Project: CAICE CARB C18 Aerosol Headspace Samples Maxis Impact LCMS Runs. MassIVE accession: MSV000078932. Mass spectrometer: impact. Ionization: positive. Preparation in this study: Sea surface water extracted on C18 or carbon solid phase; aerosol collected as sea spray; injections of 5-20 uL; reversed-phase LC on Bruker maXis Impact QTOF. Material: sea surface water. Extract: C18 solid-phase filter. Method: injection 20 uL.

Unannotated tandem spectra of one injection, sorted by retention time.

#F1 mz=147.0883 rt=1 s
{147.0923, 29};{133.0735, 10};{132.0684, 100};{131.0610, 44};{119.0617, 15};{92.0479, 3};{72.9581, 3}

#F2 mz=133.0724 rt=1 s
{133.0764, 100};{131.0570, 9};{118.0567, 10};{117.9055, 6};{117.8817, 6};{117.0562, 8};{105.0016, 5};{92.0478, 18};{83.0015, 6};{73.9176, 9};{48.9300, 5}

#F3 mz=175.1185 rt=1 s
{159.0917, 6};{156.0688, 5};{155.9794, 4};{147.0991, 6};{146.0975, 4};{146.0807, 4};{145.0753, 17};{144.9484, 6};{134.0639, 5};{134.0340, 8};{133.9696, 6};{133.0739, 6};{132.9567, 4};{132.0692, 100};{131.0618, 49};{130.9099, 6};{130.8257, 4};{128.9627, 5};{126.9674, 5};{121.0791, 7};{119.0657, 6};{115.9016, 5};{104.0481, 6};{98.9743, 32};{89.9517, 6};{77.0602, 5};{65.9271, 5};{64.8833, 5};{58.9127, 6};{58.8929, 6}

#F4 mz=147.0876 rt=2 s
{134.0754, 4};{133.0742, 6};{132.0681, 100};{131.0602, 45};{119.0635, 12};{117.9443, 5};{106.0618, 3};{104.0500, 9};{93.0503, 4};{91.8953, 3};{83.9335, 3};{83.0885, 4}

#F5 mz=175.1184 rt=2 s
{173.1100, 6};{159.9708, 5};{159.0967, 5};{158.0900, 9};{150.9735, 5};{146.0807, 5};{145.0993, 5};{145.0723, 20};{138.9498, 5};{136.9505, 4};{134.9588, 5};{133.0792, 9};{132.9590, 6};{132.0691, 100};{131.9380, 6};{131.0613, 39};{130.9940, 4};{130.8848, 5};{124.0179, 5};{122.9572, 5};{119.0607, 8};{116.9831, 6};{112.9469, 7};{105.0339, 5};{104.0460, 5};{98.9768, 11};{61.0567, 5}

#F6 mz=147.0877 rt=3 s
{133.0697, 18};{132.0683, 100};{132.0339, 5};{131.0609, 61};{121.0266, 3};{119.0600, 9};{118.0437, 4};{116.9035, 3};{115.0510, 4};{105.0525, 4};{102.8648, 4};{96.0650, 4};{92.0474, 4};{57.9141, 4};{56.0838, 3}

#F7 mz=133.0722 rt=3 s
{133.0751, 100};{131.0614, 14};{121.1382, 9};{104.0440, 9};{93.0503, 4};{92.0480, 16};{85.9773, 9}

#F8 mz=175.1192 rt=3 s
{175.1231, 91};{173.1104, 7};{159.0912, 7};{146.0830, 15};{145.0769, 17};{142.9514, 6};{142.0612, 5};{138.9545, 5};{134.9588, 6};{134.0724, 6};{133.0713, 22};{132.9535, 5};{132.0683, 100};{131.9608, 7};{131.0610, 23};{129.8857, 6};{129.0440, 5};{119.0585, 11};{118.9637, 5};{113.9700, 6};{111.9789, 5};{105.0912, 5};{100.0764, 6};{99.9769, 5};{98.9741, 11};{98.8547, 7};{97.0734, 6};{92.0536, 7};{88.9998, 5};{57.0201, 4};{48.9828, 6}

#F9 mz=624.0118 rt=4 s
{622.0294, 100};{558.0164, 5};{540.0084, 14};{477.9865, 5};{475.9918, 5};{393.9727, 3}

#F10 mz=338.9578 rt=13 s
{305.9268, 15};{294.9869, 17};{293.9871, 12};{281.0435, 14};{278.9705, 17};{277.0060, 23};{274.9765, 30};{273.9745, 12};{261.0022, 12};{260.9540, 26};{259.1104, 12};{258.9908, 17};{257.9687, 16};{256.9629, 26};{252.9787, 13};{241.9897, 14};{241.0255, 12};{240.9908, 100};{240.9082, 15};{239.9955, 18};{238.9277, 15};{237.0625, 12};{236.9584, 12};{235.9677, 16};{220.9179, 10};{217.0894, 13};{216.9927, 11};{216.9546, 13};{214.9558, 10};{198.9699, 10};{196.9192, 15};{193.0208, 10};{180.9732, 16};{160.9835, 17};{99.9889, 13};{98.9773, 28}

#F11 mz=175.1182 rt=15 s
{159.0907, 10};{158.0825, 6};{157.0744, 4};{146.0809, 6};{145.0757, 13};{134.0831, 4};{134.0659, 4};{133.0733, 10};{132.1185, 7};{132.0690, 100};{131.8649, 5};{131.0919, 7};{131.0614, 21};{120.0551, 5};{119.0644, 6};{115.1577, 5};{112.0716, 4};{98.9778, 11};{92.0493, 6};{91.0414, 5};{85.8925, 4};{77.0831, 6}

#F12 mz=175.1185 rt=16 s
{159.0952, 9};{157.0766, 8};{152.1585, 6};{146.0861, 24};{145.0807, 7};{140.8598, 9};{133.0731, 15};{132.8510, 4};{132.0681, 100};{131.0608, 30};{130.9554, 7};{120.0638, 9};{119.0615, 14};{117.0562, 8};{116.9831, 6};{104.0459, 9};{102.8729, 4};{101.9592, 9};{99.9750, 8};{98.9746, 26};{95.0561, 7};{78.0710, 10};{74.0032, 3};{69.0176, 7}

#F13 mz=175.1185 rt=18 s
{173.0967, 10};{171.0985, 9};{160.1039, 12};{157.0753, 14};{146.0853, 29};{145.1207, 9};{145.0724, 20};{133.0715, 54};{132.0687, 100};{131.0790, 20};{131.0608, 41};{130.0941, 9};{119.0588, 40};{104.0398, 8};{100.9535, 16};{98.9930, 11};{98.9737, 17};{92.0461, 11};{79.0810, 10}

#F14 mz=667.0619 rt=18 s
{624.0654, 4};{623.0357, 12};{622.1444, 6};{622.0267, 100};{618.2991, 4};{611.4845, 3};{602.0407, 3};{558.3884, 3};{558.0008, 4};{540.9871, 4};{540.0062, 10};{477.9865, 5};{468.3378, 4};{459.8857, 4};{413.9833, 3};{398.2354, 4};{373.9616, 4};{349.9570, 3};{316.8885, 4}

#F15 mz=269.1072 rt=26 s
{251.1029, 15};{233.1000, 8};{215.0935, 6};{203.0863, 6};{197.0720, 12};{193.1203, 6};{193.0595, 6};{192.0854, 15};{191.0819, 11};{188.0826, 7};{187.0880, 10};{185.0697, 6};{173.0735, 7};{170.0780, 8};{167.9761, 5};{162.0711, 14};{161.0713, 100};{160.0648, 7};{159.0880, 6};{159.0576, 13};{158.0825, 5};{157.0786, 8};{148.0606, 7};{147.0597, 9};{146.0807, 6};{145.0748, 13};{133.0768, 13};{133.0459, 8};{132.0663, 28};{131.0605, 7};{130.0285, 7};{125.9119, 8};{123.0499, 8};{121.0524, 6};{108.9671, 5};{107.0883, 7}

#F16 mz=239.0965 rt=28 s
{220.1383, 9};{205.1033, 10};{203.0955, 13};{196.0965, 9};{196.0273, 11};{191.0846, 8};{190.0705, 10};{177.0621, 8};{176.0792, 12};{175.0865, 18};{162.0737, 13};{161.0712, 100};{159.0536, 54};{158.8936, 8};{158.0800, 8};{157.0756, 25};{156.0739, 8};{150.1050, 10};{147.0469, 9};{145.0754, 21};{144.1021, 11};{141.1218, 10};{134.0756, 8};{133.1009, 12};{133.0804, 8};{132.0698, 56};{132.0225, 8};{131.9540, 9};{131.0611, 33};{128.0677, 12};{119.0602, 19};{99.9710, 8};{98.9765, 13};{92.0538, 8};{91.9296, 10};{56.9600, 7}

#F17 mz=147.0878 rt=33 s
{145.0754, 6};{135.9842, 4};{134.0676, 3};{133.0697, 6};{132.0686, 100};{131.0609, 76};{126.1464, 4};{124.9610, 3};{122.0835, 3};{119.0582, 11};{104.0507, 20};{93.0236, 4};{92.0466, 3};{77.0151, 4}

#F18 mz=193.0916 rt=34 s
{191.1469, 9};{176.0951, 9};{175.0869, 49};{157.0751, 42};{156.0701, 10};{149.8275, 10};{149.1224, 5};{146.0846, 15};{145.0773, 54};{134.0571, 8};{133.0783, 13};{132.0702, 29};{131.0600, 100};{121.0880, 11};{120.0638, 13};{104.0516, 16};{98.9734, 9};{92.0537, 9};{82.8983, 8};{69.8927, 6};{66.0661, 10}

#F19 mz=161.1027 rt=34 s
{161.1046, 5};{146.0820, 7};{145.0770, 100};{132.0684, 49};{131.0605, 23};{119.0600, 6};{104.0472, 3}

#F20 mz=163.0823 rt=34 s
{146.0781, 9};{145.0763, 100};{133.0731, 6};{132.0678, 56};{131.0600, 22};{119.0619, 4}

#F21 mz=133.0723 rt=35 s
{133.0762, 100};{124.0578, 8};{118.0554, 12};{103.0383, 8};{94.0621, 6};{92.0500, 7};{91.0414, 8}

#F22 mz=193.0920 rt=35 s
{176.0896, 7};{175.1258, 4};{175.0881, 100};{174.0681, 5};{173.1100, 5};{162.0703, 4};{161.8324, 5};{161.0733, 4};{159.0842, 4};{157.0744, 4};{154.9256, 4};{150.0587, 5};{149.1879, 5};{149.0624, 7};{148.0921, 4};{148.0607, 38};{147.0565, 62};{146.0807, 5};{145.0766, 9};{144.8934, 5};{139.0600, 5};{138.0956, 7};{136.0645, 10};{135.0536, 8};{134.0461, 26};{132.0714, 6};{131.0596, 18};{128.9537, 5};{128.8498, 4};{128.0902, 6};{116.0472, 4};{111.0801, 5};{108.0466, 7};{97.0636, 5};{49.9691, 6}

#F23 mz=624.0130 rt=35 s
{622.0300, 100};{558.0120, 5};{540.0059, 11};{477.9898, 5};{413.9779, 4}

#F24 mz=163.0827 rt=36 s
{161.1068, 4};{152.9246, 4};{146.0804, 20};{145.0768, 100};{144.0700, 5};{134.0762, 3};{133.9305, 4};{133.0712, 8};{132.0686, 74};{131.0612, 29};{124.0291, 4};{123.8962, 3};{120.0790, 3};{119.0619, 6};{117.0563, 3};{113.0992, 4};{103.0444, 3};{96.8600, 3};{92.0470, 5};{75.8970, 4}

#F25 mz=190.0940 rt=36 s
{188.1073, 8};{175.0876, 100};{174.1215, 11};{174.0780, 10};{173.1068, 9};{173.0715, 42};{161.0806, 11};{160.0992, 8};{160.0653, 19};{159.0922, 24};{159.0687, 9};{157.0791, 8};{149.0714, 7};{148.0634, 42};{147.0544, 58};{146.0844, 18};{145.0769, 38};{135.0559, 9};{134.0870, 7};{134.0467, 20};{133.0750, 28};{133.0390, 10};{131.0603, 96};{130.0649, 8};{120.0376, 11};{119.0607, 11};{114.0828, 8};{106.0291, 13};{104.0483, 7};{102.9273, 8};{92.8893, 10};{92.0727, 8};{92.0456, 18};{70.1040, 9};{67.8839, 9};{55.9380, 9}

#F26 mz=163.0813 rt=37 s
{161.1930, 10};{161.1220, 13};{149.0738, 12};{146.0826, 20};{145.0774, 100};{140.8763, 7};{134.0436, 10};{133.0796, 21};{132.1003, 8};{132.0690, 63};{131.0593, 37};{124.0734, 11};{119.0663, 10};{108.0784, 11};{103.0565, 14};{92.0460, 21};{88.0027, 11}

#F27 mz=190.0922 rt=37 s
{177.1125, 6};{175.0896, 47};{174.0741, 10};{173.0722, 66};{163.0515, 10};{162.1111, 11};{160.0941, 11};{159.0923, 25};{157.0828, 12};{148.0652, 10};{147.0551, 10};{146.0779, 14};{145.1065, 10};{145.0793, 79};{143.0609, 11};{135.0582, 14};{134.0468, 16};{133.0737, 58};{132.9583, 8};{132.0677, 65};{131.0613, 100};{129.0418, 11};{120.0616, 9};{119.0605, 12};{118.0675, 12};{114.9573, 11};{108.0433, 10};{105.0505, 7};{104.0474, 9};{96.8619, 7};{91.0661, 10};{70.9457, 9};{61.9849, 7};{53.9202, 11};{49.0483, 9};{47.9376, 8}

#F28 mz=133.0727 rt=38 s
{133.0760, 100};{131.0605, 7};{123.9070, 1};{119.0570, 2};{118.0531, 10};{116.0493, 1};{112.0021, 1};{110.0033, 1};{106.0649, 1};{104.9608, 1};{97.9669, 1};{93.0542, 4};{92.0486, 21};{92.0065, 1};{75.0797, 1};{71.1049, 1};{63.9940, 1};{55.9633, 1}

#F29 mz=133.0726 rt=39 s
{133.0763, 100};{131.0602, 4};{118.0505, 6};{117.0558, 1};{116.0579, 2};{106.0622, 2};{93.0552, 1};{92.0488, 14};{91.0432, 2};{80.0746, 1};{60.0477, 1};{52.9997, 2}

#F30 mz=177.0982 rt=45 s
{160.0956, 9};{159.0931, 100};{158.0846, 4};{145.0767, 6};{132.0685, 19};{131.0611, 27};{119.0605, 7}

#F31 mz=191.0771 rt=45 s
{174.0763, 9};{173.0716, 62};{146.0791, 10};{145.0765, 44};{133.0759, 3};{132.0687, 15};{131.0606, 100};{119.0608, 4};{104.0493, 5};{92.0463, 4}

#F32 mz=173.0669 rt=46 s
{160.1193, 9};{160.0954, 15};{159.0932, 92};{158.0820, 9};{157.0930, 7};{157.0735, 19};{156.0936, 7};{156.0669, 27};{146.0810, 14};{145.0766, 27};{144.0902, 9};{144.0716, 10};{143.0609, 6};{133.0764, 12};{132.1300, 11};{132.0693, 100};{131.0621, 77};{130.0580, 7};{124.9365, 7};{119.0624, 28};{118.0696, 9};{116.0558, 10};{112.0884, 8};{109.0730, 8};{105.0709, 9};{92.0517, 7};{78.0921, 10};{71.0496, 9};{50.9949, 7}

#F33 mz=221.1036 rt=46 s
{221.1033, 6};{205.0998, 3};{204.1902, 5};{204.1053, 5};{203.0991, 49};{202.1054, 14};{178.1089, 4};{177.1029, 31};{160.0957, 11};{159.0932, 100};{158.0818, 7};{156.0738, 4};{155.8701, 5};{146.0999, 5};{146.0815, 6};{145.0754, 6};{144.0735, 5};{143.0656, 3};{132.0683, 10};{131.0591, 15};{119.9287, 5};{119.0658, 4};{118.0515, 5};{114.9530, 4};{106.0639, 4};{98.9753, 6};{87.0576, 4};{70.9642, 6};{47.0658, 4}

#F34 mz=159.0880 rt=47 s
{159.0919, 100};{157.0707, 7};{156.0632, 7};{151.8937, 5};{147.0509, 5};{146.0841, 5};{145.0945, 7};{145.0747, 14};{143.0663, 4};{142.0518, 6};{141.0534, 5};{140.0488, 6};{139.1632, 4};{133.0873, 5};{132.0671, 32};{131.0616, 26};{119.0591, 17};{118.0542, 7};{117.9879, 4};{104.0460, 6};{92.0479, 6};{86.9222, 6}

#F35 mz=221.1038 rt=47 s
{221.1039, 6};{204.0989, 4};{203.1515, 3};{203.0995, 42};{203.0466, 3};{202.1013, 11};{185.1156, 3};{184.2246, 5};{184.0870, 3};{178.1063, 3};{177.1032, 41};{176.1003, 4};{176.0423, 4};{175.0888, 3};{160.1117, 11};{160.0937, 12};{159.1439, 3};{159.0925, 100};{157.2012, 7};{157.0840, 4};{153.9766, 4};{150.0270, 5};{149.9588, 4};{149.0665, 4};{145.0816, 4};{144.0725, 3};{138.1563, 3};{133.9811, 4};{133.0781, 8};{132.0690, 4};{131.0593, 26};{125.9811, 6};{125.1233, 3};{119.0710, 7};{99.9809, 4};{92.0479, 6}

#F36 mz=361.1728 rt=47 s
{258.9214, 4};{249.0406, 5};{213.0127, 3};{205.0521, 4};{204.1030, 15};{203.1402, 3};{203.1004, 100};{202.1026, 30};{197.0085, 4};{194.8985, 3};{186.0917, 3};{176.8320, 5};{170.0547, 5};{163.0769, 4};{161.1172, 4};{160.0951, 6};{159.0949, 23};{135.8358, 4};{133.0298, 6};{131.0555, 3};{126.9943, 3};{105.0371, 4};{82.0080, 4};{69.0523, 5}

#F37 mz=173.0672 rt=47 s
{160.0992, 7};{159.0930, 90};{158.9714, 9};{156.0638, 4};{146.0829, 11};{145.0777, 10};{144.9556, 7};{144.0735, 5};{133.0733, 8};{132.9289, 4};{132.8831, 5};{132.0689, 100};{131.0607, 30};{131.0077, 7};{129.0689, 7};{119.0635, 12};{118.0529, 6};{104.0426, 9};{91.8896, 5};{89.8819, 5};{67.8872, 5};{52.9824, 8}

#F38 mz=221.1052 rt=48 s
{219.1214, 5};{205.0953, 5};{204.1120, 4};{203.1016, 44};{202.1074, 9};{202.0531, 5};{193.1257, 4};{192.1156, 4};{185.1035, 5};{184.0891, 4};{183.0933, 7};{178.1016, 4};{177.1037, 29};{175.0935, 7};{170.1038, 3};{170.0830, 7};{169.9430, 6};{169.0741, 9};{161.0919, 4};{160.0952, 11};{159.0919, 100};{158.9436, 4};{145.0776, 4};{134.0792, 4};{133.0763, 8};{132.0666, 10};{131.0590, 37};{130.9917, 3};{119.0620, 9};{118.0490, 4};{104.0520, 5};{92.0497, 5};{92.0306, 4}

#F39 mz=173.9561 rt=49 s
{159.0920, 100};{158.0858, 4};{157.0754, 7};{145.0762, 13};{144.0684, 6};{133.0738, 7};{132.0687, 40};{131.0602, 48};{119.0607, 11};{118.0513, 4};{72.9734, 3}

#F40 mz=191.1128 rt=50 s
{189.1394, 8};{189.1022, 11};{176.1160, 13};{175.0804, 7};{174.1124, 11};{173.1073, 42};{173.0763, 38};{161.1121, 8};{159.0907, 10};{159.0339, 10};{158.0824, 10};{157.0764, 9};{156.0736, 13};{146.0766, 17};{145.0770, 20};{133.0787, 9};{132.0841, 12};{132.0641, 35};{131.8580, 10};{131.1374, 5};{131.0611, 100};{121.0659, 9};{119.0581, 11};{107.0594, 7};{105.0545, 8};{104.0477, 12};{102.0294, 10};{67.9150, 10}
